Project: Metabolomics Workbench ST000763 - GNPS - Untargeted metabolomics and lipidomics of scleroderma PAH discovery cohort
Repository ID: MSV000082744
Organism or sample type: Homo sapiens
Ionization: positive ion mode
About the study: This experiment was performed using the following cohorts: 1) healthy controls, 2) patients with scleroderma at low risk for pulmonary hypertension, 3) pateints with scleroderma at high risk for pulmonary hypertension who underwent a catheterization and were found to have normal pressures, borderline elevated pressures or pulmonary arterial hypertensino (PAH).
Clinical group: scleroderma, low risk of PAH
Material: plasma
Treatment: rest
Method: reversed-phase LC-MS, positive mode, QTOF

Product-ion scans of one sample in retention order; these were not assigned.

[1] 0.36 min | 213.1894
strong (>30%): 88.109 114.888
medium (5-30%): 96.918 112.891 127.081
weak (<5%): 85.037 171.105 196.115

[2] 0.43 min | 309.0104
strong (>30%): 309.009
medium (5-30%): 226.178
weak (<5%): 84.085 88.114 144.933 148.055 225.099 226.063 227.102 249.121 249.142 267.144

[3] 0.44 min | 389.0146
strong (>30%): 307.013 329.071 389.015
medium (5-30%): 59.064 98.975 155.067 263.017 269.050 287.058 291.040 306.087 329.108 347.119 353.239 371.250 372.319
weak (<5%): 111.044 149.039 239.039 285.076 302.976 372.298

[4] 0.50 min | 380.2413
strong (>30%): 302.019 346.011 380.244
medium (5-30%): 88.113 100.114 102.130 195.123 214.955 251.049 258.027 279.094 279.144 281.137 297.138 338.972 363.036 363.223 363.312
weak (<5%): 89.062 219.175 297.162 345.161

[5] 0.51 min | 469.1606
strong (>30%): 469.160
medium (5-30%): 409.171 452.169
weak (<5%): 59.063 133.088 283.172 284.181 332.138 340.028 362.896 378.110 395.113 396.103 405.957 406.959 408.916 409.034 410.165 416.306 434.166 451.157 452.321

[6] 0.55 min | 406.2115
strong (>30%): 389.187
medium (5-30%): 105.071 106.074 121.066 122.068 269.127 346.019 406.212
weak (<5%): 69.034 107.076 123.072 147.065 268.126 302.031 388.183

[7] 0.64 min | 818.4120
strong (>30%): 415.211 432.238
medium (5-30%): 119.085 281.137 387.181 404.208 818.412
weak (<5%): 135.081 437.195

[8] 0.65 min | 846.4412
strong (>30%): 415.210 432.236
medium (5-30%): 119.086 135.081 281.138 846.439
weak (<5%): 295.118 397.201

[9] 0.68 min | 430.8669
strong (>30%): 119.085 133.065 279.126 297.134 414.202
medium (5-30%): 102.124 103.137 108.087 120.090 135.080 136.083 151.074 262.106 280.122 396.176 413.194 415.204 415.216
weak (<5%): 91.053 105.068 145.048 171.120

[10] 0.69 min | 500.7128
strong (>30%): 387.322 401.345 429.325 429.339 447.347 465.356
medium (5-30%): 86.098 88.111 89.058 102.127 119.084 133.084 189.122 191.142 249.182 277.222 279.247 327.235 331.263 371.230 387.353 483.356

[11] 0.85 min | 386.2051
strong (>30%): 313.121 369.183
medium (5-30%): 83.050 257.057 386.209
weak (<5%): 175.015 227.047 351.199

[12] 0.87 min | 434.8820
strong (>30%): 417.219 418.218 434.882
medium (5-30%): 84.086 98.986 119.086 120.089 121.093 133.066 134.067 135.080 136.085 210.951 281.137 282.146 283.142 284.144 320.920 322.918 334.185 352.199 374.946

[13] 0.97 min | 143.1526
strong (>30%): 101.109 143.154
medium (5-30%): 59.063 60.049 84.083 102.094
weak (<5%): 60.088 101.037

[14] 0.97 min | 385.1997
strong (>30%): 133.065 251.129
medium (5-30%): 59.065 88.112 233.114 235.132 367.322
weak (<5%): 59.060 105.070 119.090 153.071 220.975 324.955 347.033

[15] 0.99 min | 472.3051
strong (>30%): 88.114
medium (5-30%): 102.122 133.070 303.171 315.177 321.165 389.163 427.324
weak (<5%): 102.134 119.088 153.090

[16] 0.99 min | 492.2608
strong (>30%): 251.043 363.169 419.235 475.303 492.258
medium (5-30%): 88.114 102.129 307.106 372.160 405.246 409.190 409.248 419.214 475.237 475.276
weak (<5%): 59.062 60.081 184.069 307.129

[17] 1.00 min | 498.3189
strong (>30%): 399.236 498.322
medium (5-30%): 83.091 100.113 102.130 372.967 438.208 463.343 481.365
weak (<5%): 55.061 101.114 133.086 175.052 283.167 283.184 372.992

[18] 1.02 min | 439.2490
strong (>30%): 119.086 261.112 439.248
medium (5-30%): 88.114 111.045 113.063 133.066 177.092 422.361
weak (<5%): 69.036 211.111 214.949 240.147 240.160 256.877 263.127 277.108 385.307 386.312

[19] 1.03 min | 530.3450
strong (>30%): 530.350
medium (5-30%): 74.099 88.113 495.413
weak (<5%): 59.069 89.060 111.047 119.094 132.140 161.128 470.305 473.147 474.145 512.309 513.415 528.658

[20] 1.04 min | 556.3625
strong (>30%): 556.363
medium (5-30%): 100.114 119.086 263.126 371.230
weak (<5%): 88.114 89.061 133.086 177.112 181.105 261.112 397.204 439.235 439.252 457.244 457.263 469.318 482.188 521.405 521.420 538.362 539.421

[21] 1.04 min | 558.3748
strong (>30%): 558.374
medium (5-30%): 102.129
weak (<5%): 88.117 100.113 101.108 119.087 161.133 373.229 415.248 432.937 462.986 475.021 513.970 523.407 541.380 541.424

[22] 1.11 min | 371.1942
strong (>30%): 59.063 129.054 185.134 284.162 371.200
medium (5-30%): 88.115 111.044 157.100 203.141 259.190 354.013
weak (<5%): 102.133 133.064 145.103

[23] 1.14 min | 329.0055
strong (>30%): 98.985 174.992 251.001 252.995 329.006
medium (5-30%): 80.975 88.116 102.128 176.984 176.998 268.260 270.148 284.903
weak (<5%): 59.062 112.974 183.070 232.967 294.201 312.256

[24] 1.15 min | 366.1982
strong (>30%): 88.113
medium (5-30%): 279.092
weak (<5%): 366.198

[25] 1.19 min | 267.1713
strong (>30%): 98.985 211.108 225.137
medium (5-30%): 84.083 109.106 114.032 133.067 155.038 155.047 182.082 183.087 184.148 207.000 208.111 209.149 225.095 225.116 239.147 249.182 252.168
weak (<5%): 123.056 249.225

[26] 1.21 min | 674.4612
strong (>30%): 88.113 503.305 614.177
medium (5-30%): 89.058 133.084 177.113 527.304 545.297 614.251 614.265 614.290 616.192 656.778 657.454 657.476
weak (<5%): 309.184 353.216 415.186 415.242 643.475

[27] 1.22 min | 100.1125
strong (>30%): 55.058 83.087 100.115
medium (5-30%): 53.052
weak (<5%): 53.039 58.067 59.066

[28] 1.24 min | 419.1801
strong (>30%): 419.182
medium (5-30%): 149.022
weak (<5%): 71.088 85.106 88.112 89.118 127.147 133.072 167.030 169.903 275.154 275.166 285.106 293.178 296.957 314.916 336.170 336.206 358.927 358.947 358.970 374.966

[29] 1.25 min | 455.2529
strong (>30%): 59.063 455.252
medium (5-30%): 88.115 414.265 438.352
weak (<5%): 102.131 103.132 119.086 119.095 332.909 335.000 350.937 377.338 401.334 401.351 413.271 414.283 419.339 419.362 437.351

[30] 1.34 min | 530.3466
strong (>30%): 88.113 530.346
medium (5-30%): 281.246 317.270
weak (<5%): 88.077 100.113 123.080 163.149 179.143 185.151 193.159 245.222 263.238 263.249 299.262 309.165 316.253 437.272 471.260 477.392 513.420 528.633
